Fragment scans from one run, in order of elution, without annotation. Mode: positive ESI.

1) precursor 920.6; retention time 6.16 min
m/z | relative abundance
790.0 | 100
708.7 | 71
818.7 | 68
475.2 | 64
413.3 | 62
678.8 | 62
566.4 | 61
699.4 | 61
743.1 | 61
159.0 | 59
454.0 | 59
542.4 | 59
184.1 | 58
478.2 | 58

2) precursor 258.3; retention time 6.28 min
m/z | relative abundance
258.3 | 100
256.3 | 34
147.1 | 4
180.0 | 4
70.8 | 3
237.0 | 3
241.5 | 3
256.5 | 3
234.9 | 3
179.0 | 3
196.7 | 3
253.0 | 3
164.2 | 3
189.2 | 3

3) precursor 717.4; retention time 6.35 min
m/z | relative abundance
717.4 | 100
477.3 | 9
591.5 | 8
593.2 | 8
544.4 | 8
626.8 | 8
87.8 | 8
583.9 | 8
370.0 | 7
239.1 | 7
611.8 | 7
557.8 | 7
687.4 | 7
714.4 | 7

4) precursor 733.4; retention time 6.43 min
m/z | relative abundance
733.4 | 100
731.4 | 42
159.0 | 16
340.5 | 16
184.1 | 14
317.1 | 14
226.9 | 14
685.4 | 12
224.1 | 12
223.1 | 11
643.7 | 11
627.8 | 11
662.8 | 11
287.1 | 10

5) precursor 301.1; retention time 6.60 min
m/z | relative abundance
301.1 | 100
258.3 | 10
257.1 | 5
191.1 | 5
259.3 | 5
299.3 | 4
100.4 | 4
196.1 | 4
248.9 | 4
252.6 | 4
108.0 | 4
266.2 | 4
261.1 | 4
141.0 | 4

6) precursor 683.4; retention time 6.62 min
m/z | relative abundance
683.4 | 100
680.5 | 3
681.1 | 3
184.1 | 3
505.8 | 3
395.1 | 3
214.0 | 3
381.2 | 3
592.8 | 2
596.3 | 2
135.1 | 2
301.1 | 2
429.2 | 2
621.7 | 2

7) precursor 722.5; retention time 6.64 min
m/z | relative abundance
184.1 | 100
495.0 | 86
605.3 | 66
172.1 | 61
565.3 | 61
580.3 | 58
655.7 | 58
234.9 | 57
518.4 | 57
329.2 | 55
226.9 | 54
658.8 | 54
136.1 | 53
277.2 | 53

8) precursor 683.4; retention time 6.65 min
m/z | relative abundance
683.4 | 100
226.9 | 3
222.1 | 2
601.0 | 2
610.8 | 2
511.9 | 2
680.5 | 2
583.8 | 2
640.8 | 2
199.1 | 1
588.7 | 1
186.1 | 1
349.1 | 1
552.8 | 1

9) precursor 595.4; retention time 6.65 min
m/z | relative abundance
595.4 | 100
347.9 | 10
324.9 | 10
130.1 | 9
184.1 | 9
540.0 | 9
304.1 | 8
52.3 | 7
186.1 | 7
156.1 | 7
261.1 | 7
346.1 | 7
547.9 | 7
239.2 | 7

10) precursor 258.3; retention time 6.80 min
m/z | relative abundance
258.3 | 100
256.3 | 18
96.1 | 5
180.0 | 5
245.6 | 5
198.9 | 4
249.1 | 4
254.9 | 4
97.1 | 4
218.1 | 4
105.1 | 4
109.1 | 4
230.9 | 4
179.0 | 4

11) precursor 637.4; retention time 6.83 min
m/z | relative abundance
635.4 | 100
439.7 | 99
527.9 | 80
226.9 | 79
319.2 | 70
431.9 | 70
326.1 | 64
559.3 | 59
159.0 | 57
417.1 | 57
564.4 | 57
591.2 | 57
609.1 | 57
347.2 | 56

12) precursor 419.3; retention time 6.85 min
m/z | relative abundance
419.3 | 100
419.2 | 21
333.2 | 8
419.4 | 5
140.7 | 3
293.1 | 3
196.9 | 3
316.6 | 3
320.9 | 3
112.0 | 3
155.0 | 3
278.2 | 3
358.9 | 3
251.2 | 2

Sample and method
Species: Cyanobacteria
Mass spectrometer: maXis
Preparation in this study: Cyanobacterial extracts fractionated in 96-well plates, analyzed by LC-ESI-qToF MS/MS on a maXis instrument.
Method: LC-ESI-qToF MS/MS, maXis
Title: Cyanobacteria
